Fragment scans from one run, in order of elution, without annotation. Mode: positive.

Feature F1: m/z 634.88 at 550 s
45.39[59]
66.51[58]
77.85[79]
90.77[63]
90.91[56]
90.97[54]
94.90[56]
96.51[58]
130.95[63]
145.23[58]
146.96[56]
150.65[54]
158.97[697]
159.97[64]
160.97[82]
176.37[67]
178.76[74]
190.60[51]
195.11[64]
199.98[63]
226.84[70]
226.95[999]
227.95[201]
283.27[64]
298.92[55]
307.26[56]
362.92[79]
363.92[72]
430.91[55]
431.92[66]
437.97[52]
514.48[74]
528.37[51]
543.42[59]
601.33[66]
609.74[59]

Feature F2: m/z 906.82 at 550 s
63.39[40]
74.63[49]
88.48[37]
115.39[38]
124.67[41]
154.12[38]
158.96[185]
218.72[35]
226.52[45]
226.95[999]
227.95[65]
242.92[51]
260.22[51]
279.08[40]
283.28[40]
294.94[102]
312.72[43]
341.02[39]
362.92[280]
363.94[48]
410.07[35]
430.92[213]
431.29[40]
431.91[62]
458.39[40]
487.87[41]
501.26[35]
566.91[61]
672.73[36]
703.83[35]
712.85[69]
832.88[59]
841.66[46]
882.75[40]
895.55[37]
906.60[51]

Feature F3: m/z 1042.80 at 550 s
59.72[78]
94.50[69]
110.42[66]
133.00[62]
158.29[58]
158.96[237]
164.97[61]
188.69[69]
200.70[62]
213.02[61]
217.66[66]
226.95[999]
227.95[134]
227.99[64]
230.94[59]
255.21[57]
258.66[81]
259.41[80]
362.93[311]
362.99[84]
364.93[66]
387.32[59]
429.46[68]
430.91[472]
431.92[58]
480.63[61]
498.89[100]
566.80[62]
566.88[95]
570.84[69]
634.89[65]
702.86[196]
749.83[59]
770.86[87]
802.88[64]
891.76[59]

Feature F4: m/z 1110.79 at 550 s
59.54[172]
79.30[145]
90.46[135]
128.10[152]
133.44[175]
134.03[145]
158.96[574]
181.12[159]
210.03[125]
226.95[999]
227.94[135]
236.14[125]
284.90[142]
294.93[240]
306.49[142]
355.28[128]
362.93[378]
363.96[169]
364.93[149]
365.15[142]
430.91[786]
432.93[132]
453.00[203]
487.88[138]
498.91[419]
515.30[135]
566.89[321]
568.02[149]
634.89[132]
702.86[307]
770.84[209]
805.77[128]
828.53[128]
860.93[179]
906.83[145]
924.31[169]

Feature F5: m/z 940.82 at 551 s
99.36[210]
105.29[200]
117.92[237]
128.96[195]
178.08[252]
181.08[263]
209.08[205]
226.95[999]
227.96[273]
244.03[216]
260.90[258]
281.12[226]
294.93[205]
329.24[258]
362.93[368]
371.23[205]
373.46[331]
406.89[195]
430.91[268]
465.22[216]
498.23[252]
503.39[226]
505.33[205]
524.79[221]
539.46[195]
557.86[210]
567.89[210]
600.29[252]
625.39[200]
634.87[200]
640.43[231]
662.44[210]
702.86[400]
866.83[247]
937.85[268]
938.11[242]

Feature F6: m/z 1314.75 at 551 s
51.23[202]
58.58[296]
80.62[188]
97.30[179]
106.95[215]
129.58[175]
157.57[273]
158.97[390]
226.95[936]
228.95[206]
242.91[166]
294.92[184]
362.93[869]
363.95[179]
422.90[211]
430.91[529]
432.93[179]
448.90[197]
461.30[202]
498.90[999]
532.01[202]
566.89[322]
567.88[220]
572.84[170]
634.86[618]
685.45[193]
702.86[179]
703.85[197]
706.84[166]
747.54[175]
773.19[193]
773.35[166]
838.88[188]
902.87[166]
907.72[211]
1303.61[229]

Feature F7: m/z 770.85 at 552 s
68.07[47]
70.10[52]
88.00[46]
106.95[45]
116.94[42]
148.29[41]
158.97[499]
159.97[51]
176.98[61]
178.91[52]
196.31[61]
226.95[999]
227.00[54]
227.96[77]
228.96[45]
230.93[50]
268.96[44]
294.94[62]
321.13[44]
331.18[51]
362.93[240]
362.98[43]
366.90[47]
369.10[47]
372.31[47]
430.91[94]
498.90[54]
555.47[47]
575.44[52]
640.49[45]
643.49[52]
670.96[42]
676.82[53]
767.62[56]
770.50[44]
770.66[45]

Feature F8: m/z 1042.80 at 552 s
57.78[45]
105.03[38]
110.54[43]
115.37[62]
143.37[47]
150.98[51]
158.96[178]
159.97[66]
161.06[51]
205.05[45]
226.95[999]
231.94[44]
266.91[45]
294.94[53]
296.67[43]
301.22[43]
335.17[51]
362.68[50]
362.93[228]
362.99[41]
364.93[54]
366.91[43]
411.24[37]
430.86[53]
430.91[227]
465.23[41]
498.90[120]
566.89[55]
624.54[47]
634.89[66]
691.46[38]
702.95[42]
723.59[38]
770.82[38]
839.78[39]
864.70[37]

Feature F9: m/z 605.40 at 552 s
78.48[304]
111.08[284]
128.96[390]
195.11[311]
196.07[351]
207.07[284]
225.07[245]
226.95[291]
227.95[284]
228.95[311]
252.88[245]
253.96[245]
270.91[278]
276.63[311]
298.92[245]
330.89[542]
369.85[344]
370.89[311]
402.83[245]
420.85[291]
432.25[357]
440.12[265]
443.55[265]
445.15[298]
466.88[278]
469.33[265]
493.31[284]
531.33[258]
545.38[331]
566.81[351]
601.47[245]
602.34[265]
602.53[258]
603.53[311]
605.40[999]
605.50[443]

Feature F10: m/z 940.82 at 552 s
152.88[315]
158.96[214]
159.18[262]
226.95[999]
227.95[262]
242.93[289]
265.97[203]
294.95[203]
305.18[272]
329.23[256]
344.23[278]
362.93[657]
363.92[235]
374.16[240]
377.14[208]
402.14[224]
431.90[198]
457.40[198]
462.05[208]
463.93[219]
465.21[251]
474.94[230]
481.25[262]
502.98[283]
529.34[240]
532.82[235]
612.66[208]
622.81[224]
624.81[294]
670.20[224]
682.56[214]
691.27[203]
702.83[278]
755.43[208]
817.02[246]
838.85[203]

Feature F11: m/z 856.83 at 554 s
90.34[253]
114.68[273]
117.00[313]
158.97[333]
161.77[260]
162.95[340]
163.00[286]
174.93[386]
226.95[999]
230.93[280]
293.17[453]
294.95[266]
361.23[253]
362.94[240]
378.90[306]
402.86[326]
418.73[333]
420.88[286]
426.26[280]
439.13[300]
457.31[240]
468.86[366]
499.42[246]
513.42[293]
536.83[313]
545.46[253]
556.89[286]
576.84[253]
648.77[260]
737.27[313]
788.04[266]
806.28[260]
822.56[233]
824.07[240]
854.75[240]
856.65[346]

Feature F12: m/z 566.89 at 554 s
46.95[82]
90.97[109]
92.35[101]
100.48[106]
106.96[84]
131.87[106]
138.04[104]
144.93[87]
148.97[116]
156.95[114]
158.92[106]
158.96[999]
159.02[141]
162.94[106]
166.05[89]
197.08[126]
213.11[111]
222.91[126]
226.95[512]
230.93[228]
237.12[109]
239.11[99]
252.91[106]
257.14[92]
265.13[94]
270.92[104]
298.92[106]
314.33[94]
331.10[109]
364.88[99]
400.01[96]
412.83[129]
419.21[89]
464.77[129]
563.37[84]
564.60[92]

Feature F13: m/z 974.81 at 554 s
53.39[78]
60.00[102]
75.18[104]
77.67[82]
90.95[104]
96.39[80]
107.88[94]
158.96[477]
159.00[90]
160.96[76]
203.36[92]
214.11[104]
226.15[80]
226.95[999]
227.00[94]
227.95[136]
228.97[92]
232.89[76]
244.92[76]
293.17[82]
298.93[128]
314.94[94]
329.24[88]
330.25[183]
362.93[237]
362.95[100]
363.18[86]
363.92[102]
424.51[84]
430.91[181]
482.15[86]
502.89[84]
558.85[82]
566.90[82]
728.78[84]
909.56[90]

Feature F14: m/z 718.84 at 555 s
144.93[462]
158.96[462]
159.96[440]
187.60[451]
188.22[451]
226.95[999]
227.96[440]
234.89[451]
242.92[526]
244.92[795]
277.15[559]
277.18[473]
302.90[398]
305.18[612]
308.95[430]
309.18[526]
329.25[398]
330.89[387]
347.29[419]
352.89[430]
362.93[408]
382.85[376]
387.73[483]
398.86[601]
401.34[473]
419.33[430]
434.90[387]
440.84[473]
445.36[387]
555.80[483]
647.53[451]
657.49[548]
657.62[398]
677.09[440]
684.72[398]
716.42[537]

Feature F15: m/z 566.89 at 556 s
63.22[218]
66.19[184]
80.29[103]
92.20[149]
113.05[195]
158.96[804]
159.53[276]
161.76[241]
165.09[264]
168.08[184]
189.04[155]
211.09[212]
222.92[310]
226.53[264]
226.95[999]
263.46[207]
284.86[321]
288.95[264]
296.94[195]
301.21[207]
327.63[29]
338.33[57]
361.21[178]
409.22[253]
423.81[190]
430.91[201]
442.81[149]
563.37[218]
564.78[241]
567.19[201]

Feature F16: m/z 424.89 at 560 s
45.24[478]
98.98[456]
107.54[576]
108.09[467]
112.94[445]
114.95[456]
136.06[413]
136.92[510]
138.98[413]
141.02[543]
144.97[467]
170.99[434]
177.02[434]
185.01[423]
186.91[532]
187.00[576]
197.00[510]
203.10[467]
209.15[630]
212.97[489]
214.91[999]
232.93[576]
237.12[423]
242.10[445]
244.06[434]
250.95[554]
250.98[576]
295.19[478]
313.27[478]
323.38[510]
341.23[445]
341.31[423]
355.03[467]
357.14[521]
365.04[521]
403.16[445]

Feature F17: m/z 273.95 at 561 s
47.64[250]
96.92[207]
105.11[342]
112.93[285]
112.99[243]
114.75[114]
125.92[200]
130.19[392]
132.94[342]
140.92[635]
150.88[278]
158.93[999]
162.94[335]
167.91[364]
176.95[300]
186.92[335]
193.91[235]
194.95[342]
199.98[185]
204.95[193]
209.91[321]
214.86[350]
230.88[293]
232.92[350]
253.09[178]
266.34[378]

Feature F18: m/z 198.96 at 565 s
49.45[597]
71.34[543]
88.23[434]
113.74[195]
113.97[380]
114.96[380]
115.97[326]
116.93[348]
120.94[543]
122.94[358]
125.50[206]
132.46[619]
133.55[413]
134.95[478]
138.96[999]
140.96[467]
143.77[489]
150.95[500]
154.96[619]
156.89[358]
156.97[402]
157.97[369]
158.92[326]
158.97[489]
162.94[326]
174.97[565]
175.98[348]
176.98[565]
180.96[337]
184.95[510]
187.94[597]
192.92[369]
194.91[836]

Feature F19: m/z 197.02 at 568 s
44.99[572]
46.91[395]
54.18[375]
62.15[448]
67.65[458]
72.63[395]
75.70[552]
85.68[427]
97.97[406]
120.95[333]
122.95[448]
128.97[343]
133.93[250]
134.94[489]
138.97[999]
139.96[489]
156.96[801]
156.96[385]
157.97[219]
164.46[468]
166.96[333]
172.97[333]
174.98[458]
176.99[312]
187.93[333]
193.99[500]

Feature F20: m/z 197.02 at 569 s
47.73[340]
107.51[353]
114.91[380]
114.95[286]
116.93[286]
120.27[173]
120.95[253]
138.96[213]
138.99[300]
142.24[333]
150.96[393]
152.96[266]
153.97[293]
156.97[999]
158.96[200]
159.24[60]
159.51[153]
168.92[313]
168.94[326]
174.98[300]
175.99[360]
176.08[113]
176.97[286]
182.90[87]
194.99[206]

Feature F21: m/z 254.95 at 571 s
46.26[466]
51.43[340]
84.97[289]
112.92[370]
116.93[296]
140.91[244]
149.91[281]
150.92[326]
176.70[348]
176.90[363]
177.90[266]
177.94[355]
179.88[333]
182.90[281]
183.91[696]
185.90[281]
186.94[259]
192.95[303]
194.91[340]
195.90[377]
198.93[370]
200.47[289]
201.37[252]
201.87[289]
201.92[266]
202.96[266]
203.94[259]
210.93[296]
212.91[348]
216.94[333]
218.94[370]
234.95[999]
235.95[303]
247.43[466]
248.95[422]
252.95[614]

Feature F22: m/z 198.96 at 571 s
56.26[240]
60.52[426]
75.47[232]
78.05[333]
98.95[434]
113.96[248]
116.93[713]
117.98[279]
120.75[426]
120.96[596]
122.95[372]
124.67[318]
131.98[380]
135.95[287]
138.92[256]
138.96[945]
139.01[356]
139.95[287]
140.96[782]
141.96[240]
142.95[341]
143.45[364]
150.92[209]
151.95[349]
156.59[232]
156.96[589]
158.97[999]
164.96[496]
174.97[658]
174.98[565]
174.99[743]
177.00[349]
178.93[457]
186.94[349]
190.94[217]
195.00[248]

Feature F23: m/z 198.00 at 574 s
79.71[227]
96.94[220]
107.07[310]
108.03[255]
109.84[220]
112.55[303]
114.52[282]
115.64[227]
116.23[248]
116.93[234]
116.97[331]
120.95[999]
128.94[282]
134.94[331]
138.61[434]
138.96[744]
139.96[317]
140.96[407]
145.96[455]
153.95[241]
156.97[779]
158.09[255]
158.97[544]
159.46[358]
160.91[282]
164.21[310]
168.92[200]
168.94[193]
174.98[517]
175.00[303]
176.98[510]
178.92[282]
181.99[214]
184.10[276]
194.91[220]
198.00[351]

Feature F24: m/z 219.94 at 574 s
84.94[336]
110.35[261]
114.96[276]
134.94[999]
139.96[388]
152.95[246]
156.97[343]
160.90[350]
174.99[231]
176.92[231]
180.92[283]
186.41[365]
190.46[462]
194.96[320]
196.93[239]
199.43[447]
201.87[224]
208.93[283]
209.93[425]

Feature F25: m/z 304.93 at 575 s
70.65[266]
73.46[246]
116.00[279]
144.49[409]
156.89[350]
165.99[285]
204.88[246]
208.36[260]
209.88[415]
212.90[350]
214.16[344]
227.88[383]
228.89[266]
235.38[246]
235.88[272]
237.88[389]
238.41[318]
238.88[311]
239.87[331]
239.89[409]
239.94[318]
243.90[590]
244.90[285]
245.89[668]
246.89[298]
247.89[298]
258.39[285]
260.92[474]
263.90[999]
264.84[389]
264.90[454]
265.89[240]
266.41[298]
281.32[383]
282.91[292]
300.90[350]

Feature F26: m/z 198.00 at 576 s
53.59[225]
55.08[200]
72.43[287]
76.58[475]
91.28[325]
97.00[244]
97.93[269]
106.99[225]
112.01[206]
112.95[475]
115.30[256]
117.93[237]
120.95[493]
122.95[306]
123.95[262]
128.95[262]
131.45[212]
134.94[543]
135.94[281]
138.86[306]
138.96[805]
139.95[250]
139.97[425]
140.96[281]
145.95[368]
150.95[275]
154.99[212]
156.97[999]
157.98[237]
158.97[724]
168.92[493]
173.93[331]
174.97[712]
176.98[356]
190.97[237]
195.90[250]

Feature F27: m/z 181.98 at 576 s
97.95[549]
98.94[420]
101.95[430]
116.93[370]
116.98[410]
118.94[260]
124.04[340]
124.97[509]
124.99[500]
130.94[330]
134.48[699]
134.95[330]
136.95[629]
141.98[470]
142.99[999]
143.49[340]
152.95[400]
165.90[370]
167.91[390]
172.97[330]
174.99[350]

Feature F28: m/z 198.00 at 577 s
64.69[245]
66.25[235]
67.25[201]
74.65[274]
79.35[235]
88.98[299]
94.05[304]
101.08[269]
104.54[250]
105.41[225]
107.63[240]
117.93[426]
118.19[230]
118.65[269]
120.95[348]
122.29[191]
122.95[358]
125.00[245]
128.95[220]
135.95[206]
138.96[950]
139.96[436]
143.96[338]
148.97[240]
150.95[240]
156.43[264]
156.96[632]
158.96[289]
158.97[196]
169.08[230]
169.92[206]
174.98[999]
175.97[196]
176.92[215]
176.98[294]
192.94[225]

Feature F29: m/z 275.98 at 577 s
48.92[418]
88.39[361]
143.08[376]
147.91[369]
163.92[333]
165.90[595]
165.92[319]
168.93[553]
180.43[354]
181.91[312]
183.91[900]
183.94[361]
185.44[361]
185.93[468]
186.93[319]
192.94[347]
194.93[340]
198.93[744]
199.93[340]
201.92[404]
202.91[354]
203.95[326]
209.93[383]
211.91[439]
211.94[354]
212.40[354]
215.01[326]
216.94[907]
218.95[333]
234.95[999]
235.96[347]
236.96[659]
248.49[354]
248.94[404]
250.93[333]
254.96[340]

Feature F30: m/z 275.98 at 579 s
53.59[253]
55.24[244]
75.02[258]
101.68[244]
106.39[282]
114.32[263]
123.24[239]
131.55[282]
143.03[249]
150.92[215]
160.91[234]
165.90[315]
165.90[249]
177.91[234]
177.93[196]
180.92[205]
183.91[765]
186.93[258]
191.94[249]
192.98[258]
194.92[205]
195.91[225]
198.93[932]
199.93[253]
200.93[234]
203.94[296]
210.93[220]
213.93[244]
216.94[454]
220.91[215]
234.95[999]
235.95[311]
236.96[210]
252.41[263]
252.96[225]
257.97[215]

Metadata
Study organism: Actinomyces
Acquired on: maXis
Dataset: ICBG Stuffs Upload
